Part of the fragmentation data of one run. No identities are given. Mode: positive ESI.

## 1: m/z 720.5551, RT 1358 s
- 307.0932|3
- 357.1186|2
- 450.2146|2
- 464.1650|23
- 478.1935|18
- 482.1771|7
- 496.0765|14
- 537.4244|3
- 576.2576|11
- 577.1929|8
- 577.8879|7
- 578.4129|26
- 579.1500|100
- 701.0828|4
- 702.7476|4

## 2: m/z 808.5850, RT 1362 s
- 343.0646|14
- 414.8605|4
- 447.2845|8
- 476.2759|4
- 478.3087|26
- 490.1216|3
- 496.1880|8
- 504.2650|39
- 506.2816|5
- 521.4576|6
- 522.1628|56
- 524.0923|83
- 524.6667|3
- 526.0963|53
- 544.2169|4
- 552.1774|11
- 570.2270|35
- 601.4453|4
- 607.2858|3
- 620.2316|12
- 623.3034|9
- 624.3783|5
- 625.2456|42
- 691.1655|5
- 713.0887|15
- 721.5711|5
- 742.4525|3
- 744.6594|7
- 748.1371|100
- 749.0005|87
- 749.7094|11
- 759.0277|2
- 763.0312|5
- 773.4554|6
- 790.2400|10
- 790.9489|4

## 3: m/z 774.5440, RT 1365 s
- 292.2947|8
- 385.1409|21
- 390.1187|100
- 756.3484|10

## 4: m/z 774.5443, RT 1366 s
- 292.2104|11
- 385.1036|20
- 390.1112|100
- 755.8082|3
- 756.3965|6

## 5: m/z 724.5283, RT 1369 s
- 266.2644|13
- 269.2678|3
- 292.2634|4
- 335.0548|15
- 336.2249|6
- 361.1281|27
- 362.2129|11
- 364.0709|100
- 388.1851|3
- 389.0995|5
- 390.0371|97
- 583.3411|9
- 665.3988|3
- 705.9064|7
- 706.4979|9

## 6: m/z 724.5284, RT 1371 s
- 266.1861|11
- 292.2800|9
- 335.1009|9
- 336.1057|8
- 339.1465|2
- 361.1889|20
- 362.1383|6
- 364.1051|100
- 388.0598|4
- 390.0616|77
- 582.8194|3
- 583.3278|16
- 705.6114|2
- 706.3412|10

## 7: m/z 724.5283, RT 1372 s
- 266.2290|17
- 292.2437|7
- 335.0674|11
- 336.1053|6
- 361.1312|20
- 362.1219|7
- 364.2071|100
- 388.1452|4
- 389.2155|2
- 390.1555|81
- 583.3128|10
- 706.3484|19

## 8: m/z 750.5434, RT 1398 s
- 292.2366|6
- 361.1310|17
- 364.2040|4
- 390.0972|100
- 609.2902|10
- 732.1043|12

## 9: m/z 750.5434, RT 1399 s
- 292.1640|8
- 361.1144|15
- 364.0426|3
- 390.1104|100
- 609.1575|11
- 732.2797|9

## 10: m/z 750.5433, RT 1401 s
- 292.1929|7
- 361.0971|14
- 364.1251|2
- 390.0960|100
- 609.1432|8
- 732.2725|11

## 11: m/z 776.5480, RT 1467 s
- 292.1982|9
- 387.1260|29
- 390.0945|100
- 416.1671|7
- 591.2669|59
- 635.2802|5
- 758.4013|9

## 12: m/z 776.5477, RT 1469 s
- 292.1732|8
- 387.0898|28
- 389.4223|2
- 390.1155|100
- 416.1064|7
- 591.2632|89
- 635.2029|6
- 758.1482|8

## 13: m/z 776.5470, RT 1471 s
- 292.1964|8
- 387.0967|28
- 387.8930|2
- 390.1045|100
- 416.1279|11
- 591.2823|56
- 591.7870|3
- 635.2732|5
- 758.1734|9

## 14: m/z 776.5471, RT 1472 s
- 292.1422|9
- 387.1498|35
- 390.0501|100
- 416.2377|11
- 418.2154|3
- 591.2822|46
- 635.1153|10
- 733.5129|4
- 758.3900|14

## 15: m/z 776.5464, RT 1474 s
- 292.2804|2
- 314.3614|3
- 342.8814|3
- 364.1018|10
- 387.1589|34
- 390.2478|100
- 416.1556|15
- 591.3708|24
- 634.8124|4
- 635.5443|8
- 665.5420|4
- 733.1912|6
- 748.0418|2
- 758.2386|15

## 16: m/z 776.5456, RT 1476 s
- 292.3357|13
- 318.3333|3
- 387.3727|10
- 389.1667|3
- 390.2069|100
- 413.4411|10
- 416.2253|19
- 418.2002|6
- 464.2500|4
- 478.8935|16
- 591.3730|50
- 635.3589|10
- 645.4167|4
- 662.2500|4
- 678.8445|17
- 715.9167|3
- 716.9720|9
- 729.9167|3
- 758.3524|13

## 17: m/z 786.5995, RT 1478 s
- 404.4266|2
- 448.0770|3
- 469.8945|2
- 476.0571|2
- 478.4505|2
- 480.3988|3
- 496.2649|6
- 497.1899|5
- 504.3010|100
- 522.1636|76
- 543.4534|2
- 547.2172|3
- 573.9910|3
- 601.3953|8
- 603.3222|12
- 645.3734|5
- 726.2363|10
- 727.0832|8
- 768.3329|5

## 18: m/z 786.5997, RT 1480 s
- 283.0070|3
- 294.8410|2
- 338.9609|3
- 445.1005|5
- 476.1682|2
- 504.1637|100
- 521.8406|15
- 522.3436|49
- 525.4390|2
- 603.2897|9
- 645.4891|7
- 673.8122|3
- 706.2283|3
- 726.3587|7
- 727.3499|2
- 768.2503|6

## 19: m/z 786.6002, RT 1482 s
- 311.0732|3
- 339.1174|3
- 476.1717|3
- 494.2152|2
- 504.1814|100
- 522.1013|58
- 522.6318|4
- 532.1613|2
- 550.6785|2
- 603.1007|10
- 603.7484|3
- 644.3929|5
- 725.8207|3

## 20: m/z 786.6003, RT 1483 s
- 448.0929|3
- 476.1460|4
- 494.3044|2
- 504.1815|100
- 522.1344|71
- 603.3740|15
- 624.4657|3
- 727.3882|6

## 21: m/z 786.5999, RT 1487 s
- 476.2449|3
- 478.4052|2
- 504.1994|93
- 504.7832|3
- 522.1453|100
- 550.5849|4
- 601.4808|2
- 603.3322|19
- 725.5419|2
- 726.3503|5
- 727.4583|3

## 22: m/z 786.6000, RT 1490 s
- 476.0864|3
- 494.0057|3
- 504.1498|100
- 522.1288|58
- 603.3204|13
- 726.0426|2

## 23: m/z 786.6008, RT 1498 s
- 257.8781|2
- 504.1575|100
- 522.1477|54
- 602.8307|3
- 603.3810|13

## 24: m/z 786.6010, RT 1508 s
- 504.1804|100
- 522.2137|58
- 603.3746|15

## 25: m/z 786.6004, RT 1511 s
- 504.1065|100
- 522.1879|58
- 602.9257|3
- 603.4551|11
- 727.0484|3

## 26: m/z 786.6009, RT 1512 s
- 504.1434|100
- 521.6985|7
- 522.2239|58
- 550.0240|3
- 603.3718|11
- 725.7893|2

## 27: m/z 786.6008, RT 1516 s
- 504.1635|97
- 522.1686|100
- 528.5132|2
- 603.2037|22

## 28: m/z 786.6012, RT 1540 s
- 475.7028|2
- 504.2895|100
- 522.1462|74
- 603.2408|15

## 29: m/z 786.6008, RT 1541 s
- 476.2618|2
- 504.1917|100
- 522.2023|66
- 522.7829|2
- 585.2787|2
- 603.1514|13
- 751.5771|3

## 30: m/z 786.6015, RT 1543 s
- 478.3835|6
- 496.1045|5
- 503.6699|4
- 504.1911|100
- 522.1691|74
- 603.3527|16
- 622.4946|2

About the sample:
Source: Homo sapiens
Preparation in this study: Lipid extraction from cultured fibroblasts; lipidomics by LC-MS.
Material: fibroblast cells
Treatment: human cytomegalovirus infection
Genotype: PEX11 knockdown
Dataset: MetaboLights MTBLS652 - GNPS Infection-Induced Peroxisome Biogenesis Is a Metabolic Strategy for Herpesvirus Replication
